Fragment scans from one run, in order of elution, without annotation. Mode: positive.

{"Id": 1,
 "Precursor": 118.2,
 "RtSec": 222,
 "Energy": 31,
 "mass_to_charge": [72.1],
 "intensity": [100]}

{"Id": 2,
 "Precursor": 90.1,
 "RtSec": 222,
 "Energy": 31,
 "mass_to_charge": [72.1, 62.0, 61.1, 73.2, 90.1, 60.4],
 "intensity": [100, 41, 9, 8, 4, 4]}

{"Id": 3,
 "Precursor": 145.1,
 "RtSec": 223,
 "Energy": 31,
 "mass_to_charge": [85.1, 127.1, 86.1, 103.1, 99.2],
 "intensity": [100, 51, 6, 5, 3]}

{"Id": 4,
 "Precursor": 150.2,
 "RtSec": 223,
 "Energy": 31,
 "mass_to_charge": [132.1, 131.1, 133.2, 150.1, 123.1, 122.1, 130.1, 107.2, 121.1],
 "intensity": [100, 81, 24, 20, 15, 14, 11, 10, 5]}

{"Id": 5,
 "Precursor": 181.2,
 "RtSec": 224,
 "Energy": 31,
 "mass_to_charge": [134.1, 133.1, 135.1, 149.0, 162.0, 163.1, 161.0],
 "intensity": [100, 57, 24, 5, 4, 3, 2]}

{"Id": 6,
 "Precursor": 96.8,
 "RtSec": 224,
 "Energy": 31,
 "mass_to_charge": [69.2, 79.1, 55.1, 67.1, 68.1],
 "intensity": [100, 51, 15, 14, 12]}

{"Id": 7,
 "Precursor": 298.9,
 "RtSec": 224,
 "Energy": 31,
 "mass_to_charge": [150.1],
 "intensity": [100]}

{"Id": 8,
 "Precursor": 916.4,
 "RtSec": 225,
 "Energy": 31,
 "mass_to_charge": [800.2, 848.9, 707.2, 743.7, 843.1, 690.2, 835.1, 849.8, 689.3, 579.2, 698.6, 885.2, 801.0, 642.1, 717.6, 708.2, 562.2, 748.1, 848.3, 672.3, 767.3, 633.2],
 "intensity": [100, 72, 65, 54, 36, 29, 28, 25, 23, 21, 19, 16, 16, 13, 13, 12, 12, 11, 9, 9, 8, 8]}

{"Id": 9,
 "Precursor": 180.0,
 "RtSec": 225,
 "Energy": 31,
 "mass_to_charge": [163.1, 133.1, 134.1, 161.1, 162.3, 132.2, 135.2, 121.2, 119.1, 152.2, 151.2, 59.1],
 "intensity": [100, 85, 64, 37, 20, 20, 13, 7, 5, 3, 2, 2]}

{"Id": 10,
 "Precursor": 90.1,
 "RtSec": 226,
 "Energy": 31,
 "mass_to_charge": [72.1, 62.2, 61.6, 60.9, 73.1, 57.1, 58.1],
 "intensity": [100, 30, 19, 6, 4, 3, 2]}

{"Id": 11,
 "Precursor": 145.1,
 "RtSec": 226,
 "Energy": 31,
 "mass_to_charge": [85.1, 127.1, 86.1, 103.1, 99.2],
 "intensity": [100, 50, 6, 5, 3]}

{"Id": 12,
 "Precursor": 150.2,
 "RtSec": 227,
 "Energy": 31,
 "mass_to_charge": [132.1, 131.1, 123.1, 133.1, 122.2, 121.0, 150.1, 130.1, 104.2, 107.1, 103.3, 109.2, 118.0, 114.1],
 "intensity": [100, 87, 77, 60, 29, 27, 16, 14, 13, 9, 6, 4, 3, 2]}

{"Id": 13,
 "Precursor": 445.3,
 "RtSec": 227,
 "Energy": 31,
 "mass_to_charge": [428.2, 436.6, 295.4, 273.5, 251.6, 229.6, 414.8, 392.7, 339.4],
 "intensity": [100, 37, 8, 8, 6, 4, 4, 3, 2]}

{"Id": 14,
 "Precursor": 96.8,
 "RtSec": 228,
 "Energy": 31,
 "mass_to_charge": [69.1, 79.1, 55.1, 67.9, 97.1, 67.3],
 "intensity": [100, 74, 23, 22, 20, 3]}

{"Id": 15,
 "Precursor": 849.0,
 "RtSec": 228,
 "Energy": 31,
 "mass_to_charge": [698.8, 767.5, 707.2, 837.0, 633.2, 690.2, 579.2, 642.7, 642.0, 689.2, 699.6, 783.8, 708.3, 691.3, 562.2, 551.2, 561.4, 827.4, 672.3, 748.1, 544.2, 580.3],
 "intensity": [100, 60, 59, 47, 44, 37, 33, 32, 29, 25, 19, 19, 19, 17, 15, 14, 13, 13, 11, 10, 10, 10]}

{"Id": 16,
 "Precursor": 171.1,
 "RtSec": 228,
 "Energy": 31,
 "mass_to_charge": [89.1, 72.1],
 "intensity": [100, 11]}

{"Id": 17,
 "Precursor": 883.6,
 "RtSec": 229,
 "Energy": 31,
 "mass_to_charge": [834.1, 633.7, 732.4, 733.0, 677.7, 789.1, 832.5, 826.5, 631.1, 828.4, 627.3, 835.0, 678.5, 868.1, 777.4, 725.2, 867.3, 531.9, 862.0, 687.7, 725.9, 618.6],
 "intensity": [100, 69, 48, 33, 31, 31, 30, 17, 17, 14, 13, 12, 10, 10, 10, 9, 9, 9, 9, 7, 7, 7]}

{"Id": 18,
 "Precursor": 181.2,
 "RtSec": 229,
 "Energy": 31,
 "mass_to_charge": [134.2, 133.2, 135.1, 149.0, 132.3, 162.0, 163.2, 161.1],
 "intensity": [100, 59, 23, 9, 4, 3, 3, 2]}

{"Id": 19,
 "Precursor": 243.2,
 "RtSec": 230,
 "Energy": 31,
 "mass_to_charge": [172.1, 198.1, 200.1, 225.9, 243.1, 216.1, 199.1, 173.2, 201.1, 227.0],
 "intensity": [100, 75, 71, 32, 18, 15, 13, 11, 8, 3]}

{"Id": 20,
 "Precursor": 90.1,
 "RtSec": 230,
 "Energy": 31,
 "mass_to_charge": [72.1, 62.0, 61.1, 73.2, 60.0, 90.0],
 "intensity": [100, 40, 10, 7, 3, 2]}

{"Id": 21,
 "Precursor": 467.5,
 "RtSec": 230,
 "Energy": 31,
 "mass_to_charge": [450.1, 458.7, 450.7, 273.5, 251.5, 229.6, 295.5, 414.7, 437.0, 317.6, 221.0, 361.5, 177.2, 265.2, 339.4, 309.1, 406.3, 207.7],
 "intensity": [100, 67, 26, 10, 10, 9, 8, 7, 7, 7, 4, 3, 3, 3, 3, 2, 2, 2]}

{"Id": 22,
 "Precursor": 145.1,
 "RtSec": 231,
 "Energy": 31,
 "mass_to_charge": [85.1, 127.0, 86.2, 103.0, 99.1],
 "intensity": [100, 54, 6, 5, 5]}

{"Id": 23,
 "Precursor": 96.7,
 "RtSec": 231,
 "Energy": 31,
 "mass_to_charge": [69.1, 79.0, 55.7],
 "intensity": [100, 79, 34]}

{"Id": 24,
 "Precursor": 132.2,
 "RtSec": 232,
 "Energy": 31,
 "mass_to_charge": [86.1],
 "intensity": [100]}

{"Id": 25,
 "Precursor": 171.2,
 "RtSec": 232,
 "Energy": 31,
 "mass_to_charge": [89.1, 72.1, 153.1, 125.1, 124.1, 152.1, 135.1],
 "intensity": [100, 11, 9, 8, 4, 3, 3]}

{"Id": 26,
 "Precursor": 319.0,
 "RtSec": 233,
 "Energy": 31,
 "mass_to_charge": [300.1, 272.1, 301.2, 273.2, 167.2, 277.2, 141.2, 290.1, 286.1, 274.2, 188.2, 261.3, 263.3, 244.1, 287.1, 302.4, 168.1, 262.4, 149.1, 276.2, 310.9, 198.6],
 "intensity": [100, 47, 40, 21, 21, 15, 14, 9, 8, 8, 8, 7, 6, 6, 6, 6, 6, 5, 5, 5, 5, 5]}

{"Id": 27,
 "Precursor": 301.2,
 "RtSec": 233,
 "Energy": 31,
 "mass_to_charge": [134.1, 133.1, 271.2, 270.2],
 "intensity": [100, 80, 13, 4]}

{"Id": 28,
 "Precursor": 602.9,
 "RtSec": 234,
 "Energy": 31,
 "mass_to_charge": [302.0, 303.1, 301.1, 583.3, 584.5, 556.8, 435.5, 555.4, 559.6, 468.4, 434.3, 569.5, 536.3, 483.9, 586.3, 272.2, 573.4, 455.4, 517.0, 300.2, 263.2, 550.9],
 "intensity": [100, 69, 63, 23, 21, 19, 12, 12, 10, 10, 10, 9, 8, 8, 7, 7, 7, 7, 7, 7, 7, 7]}

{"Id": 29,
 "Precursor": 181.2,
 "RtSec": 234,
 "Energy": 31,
 "mass_to_charge": [134.1, 133.2, 135.1, 149.0, 132.3, 162.1, 163.1, 161.0],
 "intensity": [100, 61, 25, 9, 5, 3, 3, 2]}

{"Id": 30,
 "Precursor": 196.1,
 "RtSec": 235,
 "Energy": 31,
 "mass_to_charge": [150.1, 164.0, 163.2],
 "intensity": [100, 14, 6]}

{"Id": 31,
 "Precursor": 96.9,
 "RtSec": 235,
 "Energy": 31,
 "mass_to_charge": [69.1, 79.3, 55.1, 67.3],
 "intensity": [100, 46, 34, 29]}

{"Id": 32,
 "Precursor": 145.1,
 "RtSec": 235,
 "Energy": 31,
 "mass_to_charge": [85.1, 127.0, 86.1, 103.1, 99.1],
 "intensity": [100, 60, 6, 5, 5]}

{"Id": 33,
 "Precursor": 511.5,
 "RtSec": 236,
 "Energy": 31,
 "mass_to_charge": [494.3, 273.6, 251.6, 295.5, 502.7, 480.9, 458.8, 229.6, 317.4, 221.1, 339.4, 243.0, 177.0, 207.6, 265.0, 449.5, 472.3, 405.7, 309.1, 383.7, 361.3, 353.1],
 "intensity": [100, 19, 16, 14, 14, 13, 12, 11, 8, 8, 4, 4, 4, 4, 4, 3, 3, 3, 3, 3, 3, 2]}

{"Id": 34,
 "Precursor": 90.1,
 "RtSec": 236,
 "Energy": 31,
 "mass_to_charge": [72.0, 61.9, 60.9, 58.2],
 "intensity": [100, 42, 5, 3]}

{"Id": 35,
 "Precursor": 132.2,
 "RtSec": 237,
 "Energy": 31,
 "mass_to_charge": [86.1],
 "intensity": [100]}

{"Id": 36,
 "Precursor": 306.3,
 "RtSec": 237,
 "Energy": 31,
 "mass_to_charge": [288.1, 289.2, 260.1, 228.1, 201.2, 242.1, 146.1, 270.2],
 "intensity": [100, 9, 9, 6, 5, 4, 3, 2]}

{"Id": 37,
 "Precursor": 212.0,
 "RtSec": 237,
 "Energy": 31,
 "mass_to_charge": [193.1, 194.1, 149.2, 195.1, 166.1, 183.1, 179.1, 165.4, 167.1, 180.1, 175.1, 184.1, 177.2, 169.1, 152.3, 151.3, 150.1, 170.2, 114.2, 185.1, 133.1, 105.1],
 "intensity": [100, 71, 52, 26, 24, 21, 20, 17, 16, 15, 13, 13, 12, 12, 9, 9, 8, 7, 6, 6, 6, 5]}

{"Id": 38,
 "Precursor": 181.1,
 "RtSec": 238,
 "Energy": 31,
 "mass_to_charge": [134.1, 133.2, 135.1, 149.1, 132.3, 162.0, 163.0, 161.1],
 "intensity": [100, 57, 26, 11, 5, 3, 3, 2]}

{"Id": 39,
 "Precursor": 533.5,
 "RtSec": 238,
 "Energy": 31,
 "mass_to_charge": [516.3, 251.7, 273.5, 480.9, 502.9, 295.7, 229.6, 221.1, 524.7, 243.1, 317.4, 207.5, 264.9, 472.1, 339.5, 177.2, 361.5, 250.9, 383.6, 471.5, 309.0, 494.0],
 "intensity": [100, 18, 17, 16, 12, 11, 10, 9, 9, 8, 7, 6, 5, 5, 4, 4, 4, 3, 3, 3, 3, 3]}

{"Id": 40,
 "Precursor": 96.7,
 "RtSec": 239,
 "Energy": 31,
 "mass_to_charge": [69.1, 79.1, 55.1, 68.1, 56.9],
 "intensity": [100, 78, 27, 9, 5]}

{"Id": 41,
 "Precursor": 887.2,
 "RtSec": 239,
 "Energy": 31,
 "mass_to_charge": [463.3, 834.0, 732.4, 633.5, 464.3, 733.1, 867.5, 788.9, 754.5, 869.5, 631.0, 868.6, 725.4, 532.1, 875.4, 755.3, 627.3, 872.4, 835.9, 269.1, 830.4, 857.9],
 "intensity": [100, 99, 48, 29, 22, 20, 18, 12, 12, 11, 11, 10, 10, 9, 8, 8, 8, 7, 7, 6, 6, 6]}

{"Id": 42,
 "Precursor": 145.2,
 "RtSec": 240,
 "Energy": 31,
 "mass_to_charge": [85.1, 127.1, 86.1, 103.1, 99.1],
 "intensity": [100, 56, 6, 5, 4]}

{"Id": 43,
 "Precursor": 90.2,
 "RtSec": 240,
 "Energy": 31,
 "mass_to_charge": [72.0, 62.1, 61.5, 60.8, 73.1, 90.1],
 "intensity": [100, 28, 21, 7, 6, 3]}

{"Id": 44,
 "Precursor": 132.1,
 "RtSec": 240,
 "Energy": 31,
 "mass_to_charge": [86.1],
 "intensity": [100]}

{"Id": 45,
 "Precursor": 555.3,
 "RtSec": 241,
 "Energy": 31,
 "mass_to_charge": [538.2, 273.5, 251.6, 524.9, 502.9, 221.1, 295.5, 229.5, 265.1, 243.1, 317.7, 207.6, 339.6, 177.1, 309.1, 493.6, 353.2, 494.4, 449.4, 405.4, 471.4, 383.5],
 "intensity": [100, 19, 18, 17, 15, 15, 14, 11, 8, 7, 7, 6, 5, 5, 5, 5, 4, 4, 4, 4, 4, 3]}

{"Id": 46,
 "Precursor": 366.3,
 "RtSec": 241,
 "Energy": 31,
 "mass_to_charge": [320.3, 321.3, 264.2, 293.3, 322.3, 305.3, 292.2],
 "intensity": [100, 22, 9, 7, 6, 5, 4]}

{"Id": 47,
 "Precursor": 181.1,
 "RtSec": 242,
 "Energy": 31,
 "mass_to_charge": [134.1, 133.2, 135.1, 149.0, 163.1, 132.1, 162.0, 161.0],
 "intensity": [100, 64, 22, 16, 4, 3, 3, 2]}

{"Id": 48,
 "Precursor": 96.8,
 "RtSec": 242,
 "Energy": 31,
 "mass_to_charge": [69.2, 79.1, 55.1, 67.2, 68.0],
 "intensity": [100, 88, 87, 46, 13]}

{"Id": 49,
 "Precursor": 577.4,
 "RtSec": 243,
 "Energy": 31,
 "mass_to_charge": [560.3, 273.6, 251.7, 546.9, 221.1, 524.9, 229.7, 295.5, 243.2, 317.5, 339.7, 265.0, 199.1, 177.1, 207.7, 309.2, 449.5, 516.1, 493.5, 353.0, 471.6, 427.8],
 "intensity": [100, 24, 21, 18, 18, 17, 16, 14, 10, 9, 7, 6, 6, 6, 6, 6, 6, 5, 5, 5, 5, 5]}

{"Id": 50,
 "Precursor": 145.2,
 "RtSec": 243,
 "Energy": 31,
 "mass_to_charge": [85.1, 127.1, 86.1, 103.2, 99.1],
 "intensity": [100, 53, 6, 4, 3]}

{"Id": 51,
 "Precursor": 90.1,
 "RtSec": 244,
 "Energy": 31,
 "mass_to_charge": [72.1, 62.1, 61.4, 60.5, 73.1],
 "intensity": [100, 43, 8, 7, 5]}

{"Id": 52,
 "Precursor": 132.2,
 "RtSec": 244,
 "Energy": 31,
 "mass_to_charge": [86.2],
 "intensity": [100]}

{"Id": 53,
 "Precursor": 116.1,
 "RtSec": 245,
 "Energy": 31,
 "mass_to_charge": [70.1, 84.1],
 "intensity": [100, 7]}

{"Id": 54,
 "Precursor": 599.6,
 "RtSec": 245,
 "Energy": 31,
 "mass_to_charge": [582.4, 251.6, 568.9, 546.8, 221.2, 273.4, 229.6, 581.7, 295.4, 537.9, 317.6, 243.1, 353.1, 265.1, 177.2, 493.6, 207.5, 339.5, 559.9, 309.1, 199.1, 397.0],
 "intensity": [100, 30, 28, 28, 26, 25, 19, 16, 15, 11, 11, 10, 10, 9, 9, 8, 7, 7, 6, 6, 6, 5]}

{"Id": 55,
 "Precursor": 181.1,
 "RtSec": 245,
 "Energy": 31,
 "mass_to_charge": [134.1, 133.2, 135.1, 149.1, 132.3, 162.0, 163.0, 161.0],
 "intensity": [100, 66, 22, 10, 5, 3, 3, 2]}

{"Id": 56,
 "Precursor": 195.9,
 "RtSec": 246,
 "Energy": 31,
 "mass_to_charge": [164.0, 163.3, 151.1, 178.1, 134.1, 135.1, 177.1, 154.1, 137.1, 167.1, 168.2, 152.2, 136.2, 138.2, 153.1, 179.1, 150.2, 133.1],
 "intensity": [100, 19, 13, 11, 9, 8, 7, 7, 4, 4, 3, 3, 3, 3, 3, 3, 2, 2]}

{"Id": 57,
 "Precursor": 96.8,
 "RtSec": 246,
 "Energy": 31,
 "mass_to_charge": [55.1, 79.2, 69.1, 97.1, 67.2],
 "intensity": [100, 66, 55, 45, 11]}

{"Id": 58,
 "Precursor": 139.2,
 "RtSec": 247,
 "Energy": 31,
 "mass_to_charge": [69.1, 121.1, 83.1, 95.1, 97.1, 139.2, 107.1, 70.1],
 "intensity": [100, 24, 9, 6, 5, 5, 3, 2]}

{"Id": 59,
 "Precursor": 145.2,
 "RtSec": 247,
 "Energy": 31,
 "mass_to_charge": [85.1, 127.1, 86.2, 103.1, 99.2],
 "intensity": [100, 53, 7, 5, 5]}

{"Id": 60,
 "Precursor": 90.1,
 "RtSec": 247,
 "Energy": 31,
 "mass_to_charge": [72.0, 62.1, 61.4, 73.1, 57.2, 60.6],
 "intensity": [100, 38, 10, 7, 3, 3]}

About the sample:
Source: Rattus norvegicus
MS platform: Thermo Q Exactive Orbitrap
Study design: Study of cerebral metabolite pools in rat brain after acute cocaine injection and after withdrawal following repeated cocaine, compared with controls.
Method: positive mode, reversed phase C18-PFP
Material: brain tissue
Sample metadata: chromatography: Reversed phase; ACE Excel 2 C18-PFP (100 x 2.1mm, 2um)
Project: Cocaine administration and withdrawal
Accession: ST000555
